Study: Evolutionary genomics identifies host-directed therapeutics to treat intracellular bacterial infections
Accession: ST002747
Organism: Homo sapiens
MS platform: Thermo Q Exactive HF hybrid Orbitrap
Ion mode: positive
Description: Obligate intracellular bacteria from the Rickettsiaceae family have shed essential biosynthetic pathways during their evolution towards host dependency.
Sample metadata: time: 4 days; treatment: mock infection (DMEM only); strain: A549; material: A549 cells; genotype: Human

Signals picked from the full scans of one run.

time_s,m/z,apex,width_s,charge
323,253.1181,1.2e6,4,1
324,214.0990,5.1e5,5,-
324,77.0390,3.8e5,5,-
324,173.0920,3.4e5,6,-
325,83.0604,1.6e6,4,-
325,110.0200,1.6e6,21,-
325,174.0218,2.7e5,11,-
325,452.2769,2.3e5,9,1
325,148.0426,2.3e5,15,-
326,435.0088,3.1e5,8,-
326,102.1277,2.9e6,37,-
326,302.1960,2.5e6,4,1
326,100.0757,2.3e6,3,-
326,88.0215,1.7e6,12,-
326,132.1019,1.2e6,23,-
326,482.3255,1.2e6,8,1
326,166.0723,8.5e5,6,-
326,290.9730,7.4e5,13,-
326,362.1852,2.7e5,3,-
326,112.1121,2.6e6,9,-
326,468.3083,1.8e6,6,1
326,285.9940,6.5e5,14,-
326,280.9444,3.1e5,13,-
327,100.0758,2.1e6,4,-
327,83.0604,1.7e6,3,-
328,144.9821,2.3e6,50,-
328,148.0967,1.8e6,7,1
328,102.0913,4.6e5,17,-
328,524.3711,1.5e6,3,1
328,293.1906,9.2e5,5,2
328,480.3085,4.7e5,6,-
328,487.3519,2.5e5,7,-
329,529.3991,2.7e6,3,1
329,522.3553,1.4e6,3,1
329,130.0862,1.3e6,7,1
329,585.3745,4.4e5,5,1
329,155.0538,4.2e5,10,-
329,334.2950,4.1e5,4,1
329,217.0680,3.7e5,8,-
329,169.2570,1.8e6,4,1
329,68.1295,9.6e5,5,-
329,66.1154,7.3e5,5,-
329,84.1259,5.0e5,5,-
330,76.0757,1.3e6,2,-
330,304.1865,2.5e5,3,-
331,77.0390,3.4e5,4,-
331,104.0706,2.5e5,11,-
331,100.0757,2.0e6,2,-
331,61.0398,1.0e6,9,-
331,454.2927,4.5e5,8,1
331,180.0689,3.6e5,8,-
331,510.3916,2.8e5,3,1
332,244.1543,3.9e5,10,-
332,76.0757,2.7e6,4,1
332,508.3759,4.2e5,3,1
333,175.1076,2.6e6,7,1
333,127.0726,1.0e6,7,-
333,306.1910,2.9e5,5,-
333,100.0757,1.9e6,2,-
333,83.0604,1.5e6,5,-
333,494.3240,9.9e5,4,-
333,152.0472,1.9e6,10,-
333,259.1473,6.5e5,6,-
334,241.2273,5.0e5,7,-
334,154.0442,7.1e5,10,-
334,466.3292,3.5e5,3,1
334,440.3136,3.2e5,8,-
335,140.9616,2.5e5,25,-
335,90.0911,3.7e5,2,-
336,482.3603,2.8e6,3,1
336,294.1446,3.3e5,3,-
336,61.0398,1.0e6,27,-
336,133.0719,3.3e5,9,-
336,293.6923,2.3e5,5,-
336,98.5120,7.2e5,15,-
337,139.9878,3.9e5,32,-
337,468.3083,7.7e5,4,1
337,502.2926,2.7e5,3,1
338,426.1690,2.4e5,3,-
338,438.2977,1.4e6,2,1
338,134.0811,3.0e5,13,-
338,480.3084,3.5e5,2,1
338,344.2178,2.6e5,9,-
339,136.0617,9.0e5,19,-
339,788.5431,3.5e5,8,-
339,434.7798,2.7e5,4,-
339,133.0971,2.5e5,7,-
340,214.0799,7.8e5,3,-
340,97.9687,6.3e5,16,-
340,77.0390,4.5e5,8,-
340,95.0491,3.8e5,37,-
340,214.1051,2.8e5,23,-
340,214.0299,2.3e5,2,-
340,214.0702,2.3e5,2,-
341,260.1603,2.0e6,7,-
341,279.1701,1.7e6,11,1
341,102.0549,9.5e5,5,-
341,205.1182,7.0e5,5,-
341,387.2235,6.2e5,4,1
341,60.0576,3.4e5,28,-
